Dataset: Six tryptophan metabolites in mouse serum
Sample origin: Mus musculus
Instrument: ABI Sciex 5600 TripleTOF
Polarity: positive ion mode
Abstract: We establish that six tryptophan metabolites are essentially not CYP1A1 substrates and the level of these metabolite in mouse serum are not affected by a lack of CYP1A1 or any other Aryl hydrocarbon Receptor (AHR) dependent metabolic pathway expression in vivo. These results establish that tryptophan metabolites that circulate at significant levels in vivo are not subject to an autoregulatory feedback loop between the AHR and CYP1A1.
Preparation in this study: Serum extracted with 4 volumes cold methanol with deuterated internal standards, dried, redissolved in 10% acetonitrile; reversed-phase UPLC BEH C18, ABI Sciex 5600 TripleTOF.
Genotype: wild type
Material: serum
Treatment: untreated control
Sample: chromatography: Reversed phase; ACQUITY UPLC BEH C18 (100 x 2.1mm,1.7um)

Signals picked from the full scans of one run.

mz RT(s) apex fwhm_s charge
352.2347 131 8.9e2 17 -
131.9281 131 8.5e2 12 -
72.9374 131 5.4e2 12 -
60.0441 131 2.5e2 14 -
467.3218 133 5.8e2 31 -
210.9261 133 4.7e2 10 -
310.2322 133 3.6e2 14 -
163.0778 133 2.9e2 7 -
59.0490 133 2.9e2 62 -
367.1509 138 1.0e3 10 -
298.1153 138 4.6e2 14 -
187.9244 138 1.4e2 10 -
279.0938 138 1.4e2 17 -
320.0969 140 7.8e2 10 -
246.2069 140 4.3e2 14 -
149.0198 140 3.4e2 14 -
155.0021 140 3.0e2 14 -
211.0942 140 2.6e2 57 -
583.4041 140 2.4e2 50 -
332.2122 140 2.4e2 26 -
194.1191 140 2.2e2 17 -
204.9781 140 1.5e2 10 -
323.0032 140 1.3e2 24 -
157.9674 140 1.1e2 26 -
371.3170 140 1.1e2 33 -
553.3592 140 1.1e2 14 -
123.0440 140 1.0e2 12 -
226.9554 140 8.7e1 12 -
239.1397 143 4.7e2 12 -
233.9822 143 2.3e2 29 -
358.1984 143 1.7e2 12 -
144.0654 143 1.4e2 14 -
385.2189 143 1.2e2 12 -
495.3189 143 1.1e2 24 -
82.9971 143 1.1e2 29 -
289.2024 143 1.0e2 33 -
313.9056 143 8.8e1 29 -
294.5996 145 2.4e2 14 -
122.9635 147 3.9e2 48 -
155.0313 147 3.5e2 10 -
87.0441 147 2.8e2 12 -
655.1718 147 2.5e2 19 -
231.9669 147 2.2e2 10 -
68.9935 147 1.3e2 29 -
641.4481 147 1.2e2 14 -
63.9979 147 9.2e1 21 -
81.9371 147 5.5e1 17 -
359.1018 150 6.5e2 14 1
173.0787 150 3.7e2 12 -
204.0564 150 1.4e2 48 -
487.2878 150 1.2e2 33 -
234.9473 152 2.2e2 52 -
512.3470 152 1.6e2 52 -
316.9881 152 1.5e2 14 -
231.1589 152 1.4e2 43 -
310.2296 152 1.4e2 26 -
301.0753 152 1.2e2 21 -
172.9567 152 1.1e2 52 -
185.9242 152 1.0e2 24 -
138.9719 152 1.0e2 24 -
241.8843 152 9.8e1 14 -
87.9240 152 9.3e1 26 -
381.0879 152 8.1e1 14 -
147.0766 152 7.4e1 24 -
257.1362 155 1.1e3 323 -
251.1853 155 4.2e2 26 -
341.0921 155 3.2e2 14 -
272.1549 155 3.0e2 10 -
171.9927 155 2.8e2 33 -
169.0464 155 2.4e2 21 -
298.1168 155 2.3e2 7 -
211.0584 155 2.3e2 19 -
201.0732 155 1.9e2 26 -
290.1329 155 1.9e2 14 -
286.2812 155 1.5e2 19 -
193.1219 155 1.4e2 38 -
261.1287 155 1.4e2 31 -
344.1752 155 1.3e2 26 -
253.1807 155 1.3e2 19 -
649.4147 155 1.2e2 17 -
202.9522 155 9.9e1 26 -
271.2626 155 9.6e1 26 -
369.1962 155 8.9e1 12 -
336.1301 157 1.1e2 31 -
490.3066 157 9.5e1 24 -
55.0075 159 2.6e2 38 -
223.1063 159 1.7e2 12 -
141.0523 159 1.0e2 14 -
161.0126 159 8.8e1 29 -
161.9709 162 1.9e2 52 -
69.0444 162 6.3e1 24 -
359.2041 164 5.6e2 67 -
217.1106 164 2.5e2 14 -
322.8702 164 2.0e2 24 -
418.1931 164 1.8e2 14 -
270.9683 164 1.6e2 31 -
286.1339 164 1.4e2 26 -
215.0900 164 1.2e2 26 -
257.1011 164 1.1e2 17 -
80.0493 164 8.0e1 29 -
243.1206 166 7.9e2 114 -
367.1502 166 4.5e2 17 -
517.2957 166 4.2e2 10 -
143.9589 166 3.6e2 76 -
426.3097 166 3.5e2 12 -
279.1803 166 3.5e2 17 -
503.3167 166 3.1e2 12 -
190.9335 166 3.1e2 33 -
419.1951 166 2.9e2 7 -
287.1461 166 2.2e2 50 -
448.2946 166 2.1e2 24 -
531.3127 166 2.1e2 24 -
177.9490 166 2.0e2 59 -
275.1646 166 2.0e2 48 -
300.1495 166 1.9e2 12 -
368.1531 166 1.9e2 12 -
137.9640 166 1.9e2 52 -
473.2732 166 1.8e2 40 -
99.9689 166 1.8e2 38 -
358.1949 166 1.5e2 21 -
148.9320 166 1.4e2 12 -
239.2374 166 1.4e2 33 -
384.3010 166 1.3e2 31 -
186.9801 166 1.3e2 17 -
633.3818 166 1.1e2 24 -
299.1820 166 9.7e1 21 -
155.9723 166 6.6e1 21 -
140.9919 169 1.0e2 26 -
56.0494 169 6.0e1 17 -
373.1859 171 1.3e2 50 -
116.0702 174 1.5e2 52 -
357.1516 174 1.2e2 24 -
443.2587 174 1.0e2 12 -
331.9538 174 1.0e2 29 -
223.9896 174 7.1e1 19 -
209.0919 176 8.4e2 14 1
110.0082 176 5.9e2 45 -
193.9251 176 5.7e2 36 -
89.9396 176 3.9e2 67 -
542.3956 176 3.8e2 12 -
337.2226 176 3.7e2 52 -
468.3243 176 3.3e2 12 -
182.9851 176 2.9e2 29 -
316.1836 176 2.7e2 21 -
402.2201 176 2.3e2 38 -
437.2742 176 2.0e2 24 -
388.2377 176 1.7e2 24 -
110.9593 176 1.5e2 19 -
55.0114 176 1.5e2 14 -
157.9650 176 1.5e2 17 -
213.0721 176 1.4e2 19 -
197.9021 176 1.3e2 17 -
244.1241 176 1.3e2 29 -
161.0960 176 1.1e2 50 -
267.2690 176 1.0e2 33 -
205.0858 176 9.3e1 21 -
197.0784 178 4.8e2 69 -
192.0650 178 4.1e2 12 -
258.8871 178 3.3e2 14 -
136.9259 178 3.1e2 55 -
355.0727 178 2.8e2 21 -
139.9629 178 2.7e2 45 -
229.1017 178 2.7e2 10 -
236.9412 178 2.5e2 50 -
131.9675 178 2.4e2 12 -
111.0094 178 2.3e2 14 -
155.0681 178 2.3e2 19 -
310.8498 178 2.2e2 38 -
56.9419 178 2.1e2 36 -
56.0116 178 2.0e2 59 -
432.2643 178 1.9e2 19 -
314.1688 178 1.8e2 29 -
445.1210 178 1.7e2 17 -
69.0091 178 1.6e2 21 -
272.8770 178 1.3e2 24 -
338.2212 178 1.3e2 31 -
156.0414 178 1.3e2 36 -
101.9642 178 1.2e2 21 -
374.2228 181 2.9e2 19 -
271.1154 181 2.7e2 36 -
280.9955 181 2.4e2 26 -
275.8885 181 2.3e2 29 -
101.0597 181 1.9e2 55 -
176.9825 181 1.6e2 17 -
627.4309 181 1.6e2 21 -
303.8869 181 1.5e2 48 -
330.1584 181 1.2e2 19 -
97.9685 183 7.0e2 71 -
55.9342 183 2.8e2 318 -
145.9297 185 2.4e2 19 -
112.0061 185 1.2e2 45 -
194.1170 188 1.5e3 12 -
204.1245 188 5.9e2 19 -
569.3871 188 5.0e2 17 -
533.3295 188 5.0e2 45 -
371.2041 188 4.7e2 38 -
208.9437 188 4.4e2 45 -
269.1357 188 3.9e2 57 -
396.2650 188 3.1e2 10 -
390.2540 188 3.0e2 36 -
